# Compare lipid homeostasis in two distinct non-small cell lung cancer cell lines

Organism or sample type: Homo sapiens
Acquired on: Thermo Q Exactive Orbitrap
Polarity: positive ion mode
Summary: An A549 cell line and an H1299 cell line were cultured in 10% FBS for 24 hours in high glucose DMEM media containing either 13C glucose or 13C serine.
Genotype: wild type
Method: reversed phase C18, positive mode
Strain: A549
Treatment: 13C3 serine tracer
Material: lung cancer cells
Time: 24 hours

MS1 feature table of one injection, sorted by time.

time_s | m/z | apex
796 | 563.5028 | 8.1e5
796 | 1158.7843 | 7.6e5
796 | 299.2575 | 6.9e5
796 | 664.6229 | 6.1e5
796 | 1136.8033 | 5.7e5
796 | 976.7355 | 3.4e5
796 | 882.5110 | 3.4e5
796 | 940.6776 | 3.1e5
796 | 876.6063 | 2.8e5
796 | 626.5133 | 2.5e5
796 | 852.5627 | 2.5e5
796 | 944.6320 | 2.5e5
796 | 887.8284 | 2.2e5
796 | 831.7742 | 2.0e5
796 | 383.3152 | 1.9e5
797 | 598.5399 | 5.5e5
797 | 878.6622 | 3.5e5
797 | 920.5870 | 2.3e5
797 | 879.8019 | 2.2e5
798 | 786.6720 | 2.3e6
798 | 784.6651 | 1.9e6
798 | 768.6622 | 1.9e6
798 | 766.6548 | 1.5e6
798 | 603.4961 | 1.0e6
798 | 606.6083 | 3.6e5
798 | 679.5843 | 3.3e5
798 | 604.6022 | 3.2e5
799 | 850.6278 | 1.5e6
799 | 818.6804 | 1.4e6
799 | 641.5099 | 5.4e5
799 | 744.6716 | 4.2e5
799 | 591.5687 | 4.1e5
799 | 819.5884 | 2.7e5
799 | 907.6195 | 2.3e5
799 | 1042.9246 | 2.2e5
799 | 433.0040 | 1.9e5
800 | 804.5878 | 2.7e6
800 | 757.5927 | 2.4e6
800 | 820.5816 | 1.9e6
800 | 819.6841 | 1.4e6
800 | 892.6582 | 1.0e6
800 | 636.5557 | 5.9e5
800 | 842.5638 | 4.9e5
800 | 927.5678 | 3.2e5
800 | 925.5660 | 2.8e5
800 | 414.3141 | 2.5e5
800 | 359.3148 | 2.3e5
801 | 869.6133 | 2.3e6
801 | 867.6089 | 2.0e6
801 | 783.6050 | 1.4e6
801 | 893.6605 | 1.2e6
801 | 760.6660 | 5.4e5
801 | 854.5775 | 3.8e5
801 | 413.3108 | 3.4e5
801 | 662.6156 | 2.5e5
802 | 801.6838 | 2.0e6
802 | 1012.7258 | 1.7e6
802 | 793.6732 | 9.9e5
802 | 990.7440 | 7.3e5
802 | 827.6310 | 7.2e5
802 | 632.6242 | 5.9e5
802 | 973.7367 | 5.6e5
802 | 878.6208 | 4.2e5
802 | 648.6259 | 3.9e5
802 | 771.6384 | 3.5e5
802 | 871.7347 | 2.3e5
802 | 423.2950 | 2.2e5
802 | 846.7137 | 1.9e5
803 | 794.6770 | 2.6e6
803 | 812.6890 | 1.7e6
803 | 823.6650 | 1.1e6
803 | 748.5817 | 1.1e6
803 | 846.6348 | 9.5e5
803 | 972.7342 | 5.1e5
803 | 650.6351 | 4.7e5
803 | 823.1616 | 4.0e5
803 | 630.6172 | 4.0e5
803 | 772.5829 | 3.4e5
803 | 952.5847 | 3.0e5
803 | 631.6212 | 2.6e5
803 | 669.6280 | 2.6e5
803 | 325.3094 | 2.3e5
803 | 829.7671 | 2.2e5
804 | 824.6527 | 1.7e6
804 | 768.5891 | 1.6e6
804 | 916.6777 | 8.3e5
804 | 953.5844 | 7.0e5
804 | 533.8841 | 4.1e5
804 | 1625.3346 | 3.7e5
804 | 371.3151 | 3.6e5
804 | 857.6482 | 3.5e5
804 | 878.8009 | 3.5e5
804 | 1229.9972 | 3.1e5
805 | 707.6056 | 7.8e5
805 | 836.1679 | 7.0e5
805 | 1243.0090 | 6.9e5
805 | 895.1276 | 5.0e5
805 | 1231.0029 | 4.2e5
805 | 783.7252 | 3.9e5
805 | 1177.7812 | 3.3e5
805 | 762.6355 | 3.0e5
805 | 509.4920 | 2.7e5
805 | 493.4279 | 2.2e5
805 | 851.6367 | 2.3e6
805 | 837.1693 | 8.4e5
805 | 426.3185 | 7.1e5
805 | 872.7340 | 7.1e5
805 | 427.3216 | 6.5e5
805 | 1272.9887 | 5.8e5
805 | 1648.3406 | 5.0e5
805 | 975.6264 | 3.2e5
805 | 919.8779 | 3.1e5
805 | 576.5701 | 3.1e5
805 | 978.6009 | 2.6e5
805 | 432.8845 | 2.4e5
805 | 549.4856 | 2.2e5
806 | 600.5189 | 1.2e6
806 | 999.6721 | 5.3e5
806 | 636.6193 | 3.2e5
806 | 859.6551 | 2.8e5
806 | 866.1483 | 2.7e5
806 | 933.6343 | 2.2e5
807 | 896.6315 | 2.2e6
807 | 796.6654 | 2.1e6
807 | 888.6455 | 1.3e6
807 | 920.6391 | 1.3e6
807 | 922.6498 | 1.2e6
807 | 698.2545 | 7.5e5
807 | 782.7224 | 7.1e5
807 | 951.5804 | 5.4e5
807 | 830.6069 | 4.4e5
807 | 825.5563 | 4.1e5
807 | 954.5876 | 3.9e5
807 | 304.2994 | 3.8e5
807 | 660.5547 | 3.6e5
807 | 605.4743 | 3.0e5
807 | 911.6509 | 3.0e5
807 | 1056.9631 | 2.3e5
807 | 641.3015 | 2.2e5
807 | 642.6010 | 1.9e5
808 | 758.5992 | 1.0e6
808 | 634.6128 | 4.0e5
808 | 1011.5428 | 3.0e5
808 | 624.5554 | 3.0e5
808 | 279.1587 | 2.5e5
808 | 738.5883 | 2.5e5
809 | 822.6344 | 1.3e6
809 | 844.6179 | 3.2e5
809 | 1498.4086 | 2.9e5
809 | 870.5693 | 2.7e5
809 | 876.7946 | 2.0e5
810 | 939.8487 | 1.6e6
810 | 961.8318 | 4.0e5
810 | 902.7192 | 2.4e5
810 | 647.5591 | 1.9e5
811 | 848.6525 | 1.4e6
811 | 870.6356 | 4.2e5
811 | 735.5455 | 1.4e6
811 | 1501.4094 | 4.4e5
811 | 697.5913 | 4.1e5
812 | 607.4693 | 1.4e6
812 | 569.5127 | 9.2e5
812 | 816.5567 | 6.4e5
812 | 673.4981 | 6.3e5
812 | 285.2418 | 4.0e5
812 | 1368.3822 | 3.7e5
812 | 825.6925 | 3.3e5
812 | 847.6222 | 2.5e5
812 | 832.6216 | 2.1e5
812 | 403.1934 | 2.1e5
812 | 880.8342 | 2.1e5
812 | 228.9832 | 2.0e5
812 | 775.5442 | 1.9e5
813 | 601.4856 | 1.4e6
813 | 828.5879 | 1.2e6
813 | 818.5640 | 9.1e5
813 | 691.5263 | 7.8e5
813 | 686.5719 | 6.7e5
813 | 1370.3821 | 5.5e5
813 | 850.5699 | 3.8e5
813 | 629.5105 | 2.6e5
814 | 909.7870 | 1.1e6
814 | 801.6537 | 7.7e5
814 | 633.5803 | 6.8e5
814 | 808.6630 | 6.0e5
814 | 906.8396 | 6.0e5
814 | 663.5677 | 5.7e5
814 | 1499.4106 | 5.4e5
814 | 855.6648 | 4.2e5
814 | 349.2583 | 3.3e5
814 | 786.6822 | 3.3e5
814 | 668.6215 | 2.6e5
814 | 331.2478 | 2.4e5
814 | 342.3079 | 2.0e5
816 | 649.6603 | 1.8e6
816 | 815.5530 | 1.4e6
816 | 787.6066 | 7.1e5
816 | 921.5145 | 3.5e5
816 | 1503.4053 | 2.4e5
816 | 923.5124 | 2.1e5
817 | 744.5893 | 1.3e6
817 | 846.6355 | 1.0e6
817 | 854.6606 | 6.0e5
817 | 766.5717 | 5.2e5
817 | 737.3972 | 5.0e5
817 | 261.0876 | 4.4e5
817 | 876.6457 | 3.9e5
817 | 687.5737 | 3.3e5
817 | 785.5808 | 3.0e5
817 | 706.5374 | 2.3e5
817 | 237.0789 | 2.3e5
817 | 750.5436 | 2.2e5
817 | 327.0071 | 2.2e5
817 | 377.2678 | 1.9e5
817 | 800.6516 | 1.7e6
817 | 896.5879 | 9.4e5
817 | 837.5343 | 7.4e5
817 | 708.3706 | 7.2e5
817 | 753.4242 | 6.7e5
817 | 340.0038 | 6.0e5
817 | 457.3882 | 5.9e5
817 | 788.3076 | 5.8e5
817 | 832.7093 | 5.2e5
817 | 916.5551 | 4.3e5
817 | 923.6067 | 3.9e5
817 | 964.9095 | 3.8e5
817 | 806.3385 | 3.7e5
817 | 814.5479 | 3.3e5
817 | 579.5817 | 3.3e5
817 | 810.6592 | 3.0e5
817 | 301.1406 | 3.0e5
817 | 822.7489 | 2.9e5
817 | 383.3150 | 2.7e5
817 | 759.5729 | 2.7e5
817 | 831.7744 | 2.5e5
817 | 252.2870 | 2.5e5
817 | 906.7924 | 2.1e5
818 | 904.8321 | 2.0e6
818 | 861.6800 | 1.6e6
818 | 1437.7152 | 9.5e5
818 | 602.5873 | 6.3e5
818 | 854.6948 | 5.2e5
818 | 642.5775 | 5.1e5
818 | 881.5184 | 5.1e5
818 | 351.3613 | 4.9e5
818 | 643.5843 | 4.5e5
818 | 780.6332 | 3.6e5
818 | 458.3908 | 3.5e5
818 | 894.3580 | 3.4e5
818 | 922.5126 | 3.2e5
818 | 727.6804 | 3.2e5
818 | 854.6022 | 3.2e5
818 | 815.3270 | 3.0e5
818 | 620.5970 | 2.5e5
818 | 684.6111 | 2.4e5
818 | 754.5357 | 2.4e5
818 | 641.5927 | 2.3e5
819 | 686.6552 | 1.1e6
819 | 853.6927 | 4.1e5
819 | 826.6973 | 2.8e5
819 | 929.8167 | 2.7e5
819 | 848.7685 | 2.7e5
819 | 747.6080 | 2.4e5
819 | 359.3148 | 2.2e5
819 | 771.6746 | 2.1e5
819 | 206.1397 | 1.9e5
820 | 691.6100 | 2.7e6
820 | 728.6762 | 1.0e6
820 | 548.5030 | 6.7e5
820 | 553.4586 | 5.5e5
820 | 813.5429 | 5.4e5
820 | 927.8110 | 5.0e5
820 | 764.6752 | 4.6e5
820 | 963.9064 | 4.2e5
820 | 870.6302 | 3.5e5
820 | 475.4148 | 2.3e5
820 | 837.7712 | 2.1e5
821 | 363.2525 | 1.6e6
822 | 822.6693 | 1.5e6
822 | 820.6626 | 1.3e6
822 | 800.6881 | 6.9e5
822 | 780.6706 | 5.8e5
822 | 871.6248 | 5.1e5
822 | 794.6415 | 3.7e5
822 | 675.4703 | 3.5e5
823 | 633.4846 | 2.0e6
823 | 595.5287 | 1.8e6
823 | 314.2764 | 1.2e6
823 | 699.5142 | 8.3e5
823 | 910.7903 | 6.9e5
823 | 798.6811 | 5.3e5
823 | 869.6254 | 5.0e5
823 | 832.6211 | 4.1e5
823 | 575.5004 | 3.8e5
823 | 535.5080 | 3.7e5
823 | 659.5990 | 2.6e5
823 | 640.5913 | 2.6e5
823 | 902.7188 | 2.5e5
823 | 769.6321 | 2.4e5
823 | 834.5235 | 2.2e5
823 | 1130.2936 | 2.1e5
823 | 880.8317 | 2.1e5
823 | 702.5415 | 2.1e5
823 | 892.6786 | 2.5e6
823 | 822.5990 | 1.4e6
823 | 914.6615 | 6.1e5
823 | 844.5809 | 5.7e5
823 | 311.2575 | 5.6e5
823 | 816.5566 | 5.4e5
823 | 627.5347 | 5.3e5
823 | 623.5007 | 5.3e5
823 | 649.5161 | 4.5e5
823 | 361.2730 | 4.5e5
823 | 752.6755 | 3.3e5
823 | 928.8123 | 3.2e5
823 | 924.6049 | 2.6e5
823 | 512.3994 | 2.6e5
823 | 717.5418 | 2.5e5
823 | 932.7654 | 2.5e5
823 | 493.4279 | 1.9e5
824 | 668.5945 | 1.4e6
824 | 628.6019 | 1.4e6
824 | 646.6134 | 6.2e5
824 | 630.6108 | 6.0e5
824 | 670.6016 | 5.7e5
824 | 913.6388 | 4.2e5
824 | 946.6488 | 4.2e5
825 | 668.5309 | 2.0e5
826 | 895.6403 | 7.4e5
826 | 905.6694 | 4.2e5
826 | 898.6476 | 4.0e5
826 | 872.6503 | 3.5e5
826 | 432.8848 | 2.4e5
826 | 900.6479 | 1.9e5
827 | 804.5882 | 1.9e6
827 | 881.6245 | 6.6e5
827 | 826.5704 | 5.3e5
827 | 920.6891 | 4.4e5
827 | 848.6865 | 3.5e5
827 | 744.6720 | 2.9e5
827 | 947.6516 | 2.0e5
828 | 807.6098 | 3.3e5
829 | 824.6141 | 2.0e6
829 | 826.6248 | 1.9e6
829 | 622.6037 | 6.8e5
829 | 846.5937 | 6.6e5
829 | 848.6074 | 5.7e5
829 | 620.5971 | 5.2e5
829 | 662.5962 | 3.8e5
829 | 788.6517 | 2.4e5
829 | 600.5554 | 2.1e5
829 | 341.1568 | 2.1e5
829 | 868.6507 | 8.0e5
829 | 686.5729 | 4.0e5
829 | 691.5269 | 2.4e5
829 | 342.3079 | 2.1e5
830 | 666.6370 | 1.0e6
830 | 887.7405 | 3.7e5
830 | 883.8003 | 2.6e5
830 | 632.6240 | 2.6e5
830 | 776.5537 | 1.9e5
831 | 849.6825 | 1.8e6
831 | 910.6389 | 9.4e5
831 | 668.6464 | 9.3e5
831 | 908.6347 | 7.9e5
831 | 794.6061 | 4.8e5
831 | 938.6578 | 3.2e5
831 | 857.7115 | 2.8e5
831 | 932.6788 | 2.8e5
831 | 870.7521 | 2.4e5
831 | 848.6529 | 2.3e5
831 | 935.6483 | 1.9e5
832 | 888.6449 | 2.5e5
833 | 939.8491 | 2.2e6
833 | 732.5891 | 6.7e5
833 | 916.6790 | 6.3e5
833 | 621.5450 | 5.2e5
833 | 785.6211 | 5.1e5
833 | 919.8805 | 3.4e5
833 | 913.7699 | 2.3e5
834 | 850.6332 | 1.6e6
834 | 768.4688 | 1.2e6
834 | 872.6128 | 5.0e5
834 | 659.5010 | 4.9e5
834 | 874.6192 | 3.8e5
834 | 961.8316 | 3.5e5
834 | 725.5306 | 2.8e5
834 | 789.3983 | 2.6e5
835 | 603.5344 | 2.6e6
835 | 894.5939 | 1.9e5
835 | 661.3922 | 2.0e6
836 | 773.4246 | 1.3e6
836 | 808.6212 | 7.1e5
836 | 876.6887 | 6.1e5
836 | 770.4708 | 3.9e5
836 | 875.6526 | 2.5e5
836 | 830.6061 | 2.2e5
836 | 837.7696 | 1.9e5
837 | 869.6828 | 2.3e6
837 | 667.5273 | 1.6e6
